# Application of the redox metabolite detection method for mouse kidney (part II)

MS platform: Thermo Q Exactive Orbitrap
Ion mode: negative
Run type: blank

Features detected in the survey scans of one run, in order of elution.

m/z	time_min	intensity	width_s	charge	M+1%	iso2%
260.929	16.61	4.6e4	7	-	-	-
342.873	16.61	3.5e4	6	-	-	-
200.174	16.61	3.4e4	13	-	-	-
297.917	16.61	3.2e4	18	-	-	-
240.887	16.61	3.1e4	4	-	-	-
297.153	16.61	2.6e4	6	-	-	-
255.901	16.61	2.6e4	4	-	-	-
299.913	16.61	2.5e4	7	-	-	-
116.924	16.63	4.6e4	7	-	-	-
432.899	16.63	4.1e4	4	-	-	-
377.860	16.63	3.7e4	3	-	-	-
176.942	16.63	3.5e4	9	-	-	-
168.961	16.63	3.3e4	21	-	-	-
234.158	16.63	3.1e4	4	-	-	-
162.893	16.63	3.1e4	10	-	-	-
151.076	16.63	2.7e4	9	-	-	-
450.832	16.63	2.5e4	4	-	-	-
412.849	16.63	2.4e4	4	-	-	-
238.913	16.66	3.5e4	8	-	-	-
287.880	16.66	3.3e4	7	-	-	-
133.066	16.66	2.9e4	18	-	-	-
397.834	16.66	2.9e4	3	-	-	-
235.905	16.66	2.6e4	3	-	-	-
322.863	16.66	2.6e4	4	-	-	-
146.025	16.68	5.0e4	21	-	-	-
141.092	16.68	4.7e4	22	-	-	-
234.933	16.68	4.5e4	12	-	-	-
352.858	16.68	3.4e4	4	-	-	-
172.886	16.68	2.6e4	12	-	-	-
254.926	16.68	2.6e4	4	-	-	-
300.904	16.71	3.5e4	4	-	-	-
185.118	16.71	3.3e4	27	-	-	-
213.143	16.71	2.8e4	6	-	-	-
197.958	16.73	4.8e4	40	-	-	-
187.098	16.73	3.4e4	28	-	-	-
317.891	16.73	3.2e4	4	-	-	-
169.124	16.73	3.0e4	9	-	-	-
93.019	16.73	2.7e4	10	-	-	-
76.991	16.73	2.6e4	7	-	-	-
450.832	16.73	2.4e4	6	-	-	-
330.860	16.76	3.9e4	4	-	-	-
164.939	16.76	3.8e4	24	-	-	-
169.087	16.76	3.7e4	9	-	-	-
274.888	16.76	2.8e4	18	-	-	-
284.867	16.76	2.8e4	7	-	-	-
431.031	16.76	2.5e4	4	-	-	-
408.829	16.76	2.4e4	6	-	-	-
128.997	16.78	4.9e4	16	-	-	-
185.082	16.78	4.1e4	9	-	-	-
256.916	16.78	3.7e4	4	-	-	-
520.809	16.78	3.5e4	4	-	-	-
137.024	16.78	3.4e4	7	-	-	-
233.191	16.78	3.2e4	4	-	-	-
168.949	16.78	3.1e4	9	-	-	-
304.861	16.78	3.1e4	6	-	-	-
131.071	16.78	2.7e4	13	-	-	-
134.895	16.78	2.6e4	9	-	-	-
221.155	16.78	2.5e4	6	-	-	-
85.013	16.81	5.1e4	10	-	-	-
137.036	16.81	3.8e4	6	-	-	-
176.942	16.81	3.8e4	16	-	-	-
259.921	16.81	3.8e4	7	-	-	-
100.040	16.81	3.8e4	10	-	-	-
278.851	16.81	3.6e4	9	-	-	-
255.901	16.81	3.1e4	4	-	-	-
342.873	16.81	2.9e4	15	-	-	-
312.902	16.81	2.8e4	6	-	-	-
200.958	16.83	4.8e4	13	-	-	-
122.025	16.83	4.2e4	73	-	-	-
99.045	16.83	4.2e4	33	-	-	-
122.033	16.83	3.8e4	18	-	-	-
213.186	16.83	3.6e4	12	-	-	-
346.878	16.83	3.6e4	3	-	-	-
371.067	16.83	3.6e4	6	-	-	-
392.835	16.83	3.4e4	4	-	-	-
103.040	16.83	2.9e4	12	-	-	-
378.858	16.83	2.8e4	6	-	-	-
225.150	16.83	2.7e4	7	-	-	-
112.999	16.86	5.1e4	18	-	-	-
252.944	16.86	4.5e4	6	-	-	-
157.051	16.86	3.3e4	6	-	-	-
299.887	16.86	2.8e4	4	-	-	-
287.880	16.86	2.5e4	7	-	-	-
110.025	16.88	5.1e4	13	-	-	-
102.056	16.88	4.2e4	22	-	-	-
172.917	16.88	4.1e4	28	-	-	-
99.009	16.88	4.1e4	48	-	-	-
223.134	16.88	3.2e4	7	-	-	-
370.844	16.88	3.0e4	4	-	-	-
337.868	16.88	2.6e4	4	-	-	-
198.950	16.88	2.5e4	13	-	-	-
115.004	16.91	4.8e4	18	-	-	-
156.955	16.91	3.7e4	31	-	-	-
232.937	16.91	3.6e4	22	-	-	-
370.894	16.91	2.6e4	4	-	-	-
299.913	16.91	2.6e4	7	-	-	-
92.022	16.93	4.8e4	18	-	-	-
169.087	16.93	4.7e4	7	-	-	-
96.985	16.93	4.2e4	36	-	-	-
416.842	16.93	3.8e4	3	-	-	-
105.056	16.93	3.4e4	16	-	-	-
170.028	16.93	3.1e4	16	-	-	-
199.098	16.93	3.0e4	7	-	-	-
339.200	16.93	2.8e4	4	-	-	-
292.891	16.93	2.6e4	7	-	-	-
137.036	16.96	3.8e4	12	-	-	-
172.886	16.96	3.3e4	9	-	-	-
148.962	16.98	4.9e4	51	-	-	-
234.933	16.98	4.2e4	13	-	-	-
216.854	16.98	4.1e4	42	-	-	-
137.941	16.98	3.9e4	10	-	-	-
370.854	16.98	3.8e4	4	-	-	-
240.887	16.98	2.7e4	6	-	-	-
377.860	16.98	2.4e4	7	-	-	-
116.933	17.01	4.8e4	27	-	-	-
155.072	17.01	3.7e4	21	-	-	-
360.859	17.01	2.6e4	6	-	-	-
348.883	17.01	2.5e4	4	-	-	-
526.849	17.03	2.7e4	6	-	-	-
127.040	17.03	2.6e4	10	-	-	-
182.931	17.03	2.5e4	6	-	-	-
275.880	17.03	2.5e4	6	-	-	-
111.020	17.06	3.6e4	19	-	-	-
118.918	17.06	3.6e4	10	-	-	-
200.174	17.06	3.5e4	22	-	-	-
147.030	17.06	3.5e4	16	-	-	-
220.147	17.06	3.4e4	18	-	-	-
272.917	17.06	2.8e4	4	-	-	-
185.082	17.08	5.0e4	25	-	-	-
213.186	17.08	4.4e4	19	-	-	-
415.845	17.08	3.1e4	6	-	-	-
254.926	17.08	3.0e4	6	-	-	-
125.061	17.08	2.6e4	9	-	-	-
442.831	17.08	2.5e4	6	-	-	-
408.900	17.11	4.7e4	4	-	-	-
356.876	17.11	3.2e4	4	-	-	-
170.028	17.11	3.0e4	9	-	-	-
253.145	17.11	2.6e4	6	-	-	-
464.991	17.11	2.5e4	15	-	-	-
88.040	17.13	4.4e4	19	-	-	-
160.950	17.13	3.7e4	21	-	-	-
137.025	17.13	3.6e4	6	-	-	-
121.041	17.13	2.6e4	12	-	-	-
342.874	17.13	2.6e4	4	-	-	-
319.899	17.13	2.5e4	7	-	-	-
169.087	17.16	5.3e4	33	-	-	-
154.088	17.16	3.9e4	7	-	-	-
355.879	17.16	3.6e4	6	-	-	-
370.854	17.16	3.5e4	13	-	-	-
194.897	17.16	3.5e4	15	-	-	-
85.012	17.16	3.0e4	9	-	-	-
223.134	17.16	2.9e4	4	-	-	-
149.097	17.18	5.0e4	60	-	-	-
107.050	17.18	3.7e4	40	-	-	-
168.949	17.18	3.4e4	7	-	-	-
377.860	17.18	2.9e4	7	-	-	-
141.092	17.18	2.9e4	13	-	-	-
235.904	17.18	2.9e4	13	-	-	-
238.913	17.18	2.8e4	6	-	-	-
476.807	17.18	2.6e4	4	-	-	-
287.879	17.18	2.6e4	6	-	-	-
372.877	17.18	2.5e4	7	-	-	-
103.999	17.21	5.2e4	49	-	-	-
156.909	17.21	3.0e4	15	-	-	-
103.040	17.21	2.8e4	7	-	-	-
116.080	17.21	2.8e4	16	-	-	-
317.891	17.21	2.5e4	10	-	-	-
200.957	17.23	4.4e4	22	-	-	-
122.033	17.23	4.3e4	37	-	-	-
137.036	17.23	4.3e4	9	-	-	-
113.024	17.23	4.2e4	51	-	-	-
282.911	17.23	3.1e4	6	-	-	-
312.902	17.23	2.7e4	12	-	-	-
152.035	17.23	2.6e4	16	-	-	-
207.139	17.23	2.5e4	7	-	-	-
221.182	17.23	2.5e4	4	-	-	-
280.207	17.26	4.1e4	6	-	-	-
392.835	17.26	3.7e4	15	-	-	-
197.903	17.26	3.4e4	24	-	-	-
184.961	17.26	3.3e4	6	-	-	-
259.921	17.26	2.9e4	4	-	-	-
408.827	17.26	2.7e4	4	-	-	-
378.858	17.26	2.5e4	6	-	-	-
179.056	17.28	3.9e4	10	-	-	-
161.009	17.28	3.6e4	30	-	-	-
116.035	17.28	3.0e4	9	-	-	-
300.916	17.28	2.7e4	4	-	-	-
156.955	17.28	2.6e4	6	-	-	-
125.061	17.28	2.5e4	7	-	-	-
150.938	17.31	4.7e4	117	-	-	-
185.118	17.31	4.3e4	19	-	-	-
294.135	17.31	4.2e4	6	-	-	-
155.072	17.31	3.4e4	7	-	-	-
221.182	17.31	3.3e4	3	-	-	-
178.096	17.31	3.2e4	7	-	-	-
114.020	17.31	3.2e4	12	-	-	-
355.878	17.31	3.1e4	10	-	-	-
320.865	17.31	3.0e4	7	-	-	-
154.972	17.31	3.0e4	15	-	-	-
257.925	17.31	2.9e4	28	-	-	-
238.128	17.31	2.8e4	5	-	-	-
266.929	17.31	2.7e4	5	-	-	-
223.076	17.31	2.6e4	4	-	-	-
103.040	17.33	3.9e4	7	-	-	-
286.922	17.33	3.6e4	5	-	-	-
256.916	17.33	3.6e4	3	-	-	-
464.991	17.33	2.9e4	6	-	-	-
212.879	17.33	2.8e4	9	-	-	-
410.825	17.33	2.5e4	9	-	-	-
127.040	17.36	3.5e4	30	-	-	-
236.105	17.36	2.7e4	4	-	-	-
164.940	17.38	4.6e4	19	-	-	-
131.071	17.38	3.4e4	19	-	-	-
279.233	17.38	2.8e4	6	-	-	-
510.876	17.38	2.6e4	9	1	15	-
292.192	17.38	2.5e4	10	-	-	-
183.103	17.41	3.8e4	48	-	-	-
299.887	17.41	3.3e4	2	-	-	-
116.933	17.41	3.1e4	9	-	-	-
312.902	17.41	2.6e4	10	-	-	-
278.881	17.43	3.8e4	6	-	-	-
107.934	17.43	3.8e4	49	-	-	-
138.988	17.43	3.6e4	10	-	-	-
172.142	17.43	3.1e4	13	-	-	-
92.025	17.43	2.4e4	9	-	-	-
566.841	17.43	2.4e4	7	-	-	-
428.825	17.43	2.4e4	6	-	-	-
141.092	17.46	4.0e4	45	-	-	-
187.098	17.46	3.5e4	13	-	-	-
339.200	17.46	2.8e4	13	-	-	-
199.098	17.46	2.7e4	6	-	-	-
436.870	17.46	2.5e4	12	-	-	-
135.030	17.48	5.2e4	63	-	-	-
416.843	17.48	3.4e4	4	-	-	-
520.810	17.48	3.4e4	4	-	-	-
352.894	17.48	3.2e4	6	-	-	-
154.015	17.48	2.6e4	6	-	-	-
156.952	17.48	2.6e4	10	-	-	-
227.071	17.48	2.5e4	4	-	-	-
410.825	17.48	2.4e4	4	-	-	-
232.937	17.51	4.0e4	10	-	-	-
370.844	17.51	3.1e4	9	-	-	-
179.056	17.51	2.9e4	6	-	-	-
235.904	17.51	2.8e4	7	-	-	-
266.929	17.51	2.6e4	4	-	-	-
103.040	17.51	2.4e4	7	-	-	-
416.854	17.51	2.4e4	9	-	-	-
121.041	17.53	3.6e4	15	-	-	-
150.002	17.53	3.5e4	15	-	-	-
330.860	17.53	3.3e4	4	-	-	-
358.881	17.53	2.6e4	4	-	-	-
297.917	17.53	2.4e4	15	-	-	-
111.009	17.56	3.2e4	27	-	-	-
116.934	17.58	3.8e4	7	-	-	-
299.888	17.58	3.1e4	7	-	-	-
233.191	17.58	2.5e4	4	-	-	-
252.944	17.61	4.9e4	5	-	-	-
128.997	17.61	3.6e4	16	-	-	-
498.801	17.61	2.9e4	4	-	-	-
163.077	17.61	2.7e4	21	-	-	-
278.850	17.61	2.6e4	15	-	-	-
198.950	17.61	2.5e4	13	-	-	-
164.939	17.63	4.2e4	63	-	-	-
176.896	17.63	3.9e4	6	-	-	-
249.171	17.63	2.7e4	4	-	-	-
316.883	17.63	2.7e4	10	-	-	-
312.902	17.63	2.6e4	4	-	-	-
300.917	17.63	2.5e4	22	-	-	-
169.087	17.66	5.2e4	13	-	-	-
147.030	17.66	3.9e4	52	-	-	-
137.941	17.66	3.7e4	6	-	-	-
156.955	17.66	3.4e4	10	-	-	-
179.056	17.66	3.3e4	12	-	-	-
392.835	17.66	3.0e4	4	-	-	-
199.134	17.66	2.9e4	6	-	-	-
269.249	17.66	2.5e4	4	-	-	-
93.019	17.66	2.5e4	7	-	-	-
115.004	17.68	4.0e4	48	-	-	-
352.869	17.68	2.5e4	6	-	-	-
188.955	17.71	4.8e4	28	-	-	-
85.012	17.71	4.3e4	4	-	-	-
111.045	17.71	3.4e4	13	-	-	-
213.143	17.71	3.3e4	49	-	-	-
476.807	17.71	3.3e4	4	-	-	-
378.858	17.71	2.6e4	5	-	-	-
124.040	17.71	2.6e4	7	-	-	-
157.909	17.73	5.5e4	31	-	-	-
99.045	17.73	3.8e4	36	-	-	-
169.135	17.73	3.6e4	6	-	-	-
169.123	17.73	2.9e4	15	-	-	-
72.970	17.73	2.9e4	40	-	-	-
266.929	17.73	2.6e4	4	-	-	-
173.970	17.73	2.5e4	7	-	-	-
116.035	17.73	2.4e4	6	-	-	-
234.933	17.76	4.3e4	21	-	-	-
239.871	17.76	3.5e4	15	-	-	-
221.155	17.76	3.1e4	3	-	-	-
227.071	17.76	3.0e4	5	-	-	-
102.056	17.76	3.0e4	6	-	-	-
310.902	17.76	2.8e4	7	-	-	-
88.040	17.76	2.8e4	12	-	-	-
322.862	17.76	2.6e4	6	-	-	-
105.056	17.76	2.5e4	10	-	-	-
296.883	17.78	5.5e4	9	-	-	-
185.118	17.78	3.5e4	19	-	-	-
256.916	17.78	2.5e4	4	-	-	-
297.153	17.81	4.0e4	5	-	-	-
339.200	17.81	3.5e4	7	-	-	-
286.922	17.81	3.0e4	15	-	-	-
279.233	17.81	2.6e4	4	-	-	-
313.931	17.83	4.5e4	19	-	-	-
520.809	17.83	3.2e4	6	-	-	-
145.123	17.86	4.0e4	25	-	-	-
182.010	17.86	3.9e4	21	-	-	-
354.904	17.86	2.8e4	6	-	-	-
275.935	17.86	2.6e4	4	-	-	-
266.929	17.86	2.5e4	4	-	-	-
137.036	17.88	5.2e4	16	-	-	-
91.040	17.88	4.3e4	61	-	-	-
172.917	17.88	4.1e4	67	-	-	-
197.987	17.88	3.9e4	39	-	-	-
234.886	17.88	3.8e4	3	-	-	-
131.071	17.88	3.2e4	18	-	-	-
173.082	17.88	3.0e4	9	-	-	-
336.899	17.88	2.7e4	7	-	-	-
200.174	17.88	2.6e4	12	-	-	-
249.171	17.88	2.4e4	4	-	-	-
235.121	17.91	5.3e4	24	-	-	-
116.080	17.91	3.7e4	9	-	-	-
114.020	17.91	3.4e4	6	-	-	-
86.025	17.91	3.0e4	15	-	-	-
354.921	17.91	2.8e4	4	-	-	-
116.035	17.93	3.7e4	7	-	-	-
194.082	17.93	3.6e4	10	-	-	-
330.860	17.93	3.4e4	6	-	-	-
100.041	17.93	3.0e4	21	-	-	-
173.970	17.93	2.9e4	7	-	-	-
190.919	17.93	2.9e4	22	-	-	-
268.925	17.96	3.6e4	8	-	-	-
234.158	17.96	3.4e4	3	-	-	-
137.941	17.96	2.9e4	10	-	-	-
482.826	17.96	2.8e4	7	-	-	-
432.899	17.96	2.8e4	16	-	-	-
124.040	17.96	2.5e4	6	-	-	-
290.894	17.98	4.1e4	9	-	-	-
127.040	17.98	3.5e4	54	-	-	-
112.999	18.01	4.0e4	76	-	-	-
200.174	18.01	3.3e4	9	-	-	-
172.143	18.01	2.8e4	25	-	-	-
88.040	18.03	3.6e4	16	-	-	-
117.056	18.03	3.5e4	39	-	-	-
155.071	18.03	3.4e4	52	-	-	-
102.056	18.03	3.3e4	18	-	-	-
227.071	18.03	3.0e4	3	-	-	-
194.082	18.03	2.9e4	7	-	-	-
300.905	18.03	2.9e4	7	-	-	-
428.839	18.03	2.8e4	4	-	-	-
121.041	18.06	3.9e4	18	-	-	-
176.895	18.06	3.5e4	33	-	-	-
242.873	18.06	3.4e4	3	-	-	-
187.098	18.06	3.2e4	24	-	-	-
450.817	18.06	3.0e4	10	-	-	-
356.860	18.06	2.5e4	6	-	-	-
315.886	18.08	5.1e4	15	-	-	-
185.082	18.08	5.0e4	49	-	-	-
114.020	18.08	4.3e4	12	-	-	-
213.186	18.08	4.0e4	33	-	-	-
221.182	18.08	3.9e4	7	-	-	-
161.009	18.08	3.7e4	15	-	-	-
377.861	18.08	3.4e4	4	-	-	-
232.950	18.08	3.3e4	4	-	-	-
150.002	18.08	3.2e4	21	-	-	-
103.040	18.08	3.1e4	24	-	-	-
320.866	18.08	2.7e4	5	-	-	-
158.976	18.08	2.7e4	10	-	-	-
292.916	18.08	2.7e4	19	-	-	-
154.015	18.08	2.5e4	6	-	-	-
169.087	18.11	5.4e4	21	-	-	-
280.207	18.11	4.0e4	4	-	-	-
107.050	18.11	3.6e4	12	-	-	-
173.082	18.11	3.3e4	7	-	-	-
173.970	18.11	3.0e4	12	-	-	-
223.134	18.11	2.8e4	13	-	-	-
123.045	18.11	2.5e4	10	-	-	-
288.895	18.13	4.9e4	40	-	-	-
111.009	18.13	3.2e4	7	-	-	-
116.080	18.13	3.1e4	13	-	-	-
145.087	18.13	2.5e4	6	-	-	-
370.844	18.16	3.4e4	13	-	-	-
299.888	18.16	2.6e4	3	-	-	-
354.904	18.16	2.6e4	4	-	-	-
437.824	18.16	2.5e4	5	-	-	-
356.875	18.16	2.5e4	4	-	-	-
336.899	18.16	2.5e4	10	-	-	-
183.103	18.18	3.7e4	18	-	-	-
259.932	18.18	2.7e4	6	-	-	-
464.992	18.18	2.7e4	4	-	-	-
388.854	18.21	5.6e4	16	-	-	-
328.888	18.21	5.2e4	9	-	-	-
416.842	18.21	4.0e4	6	-	-	-
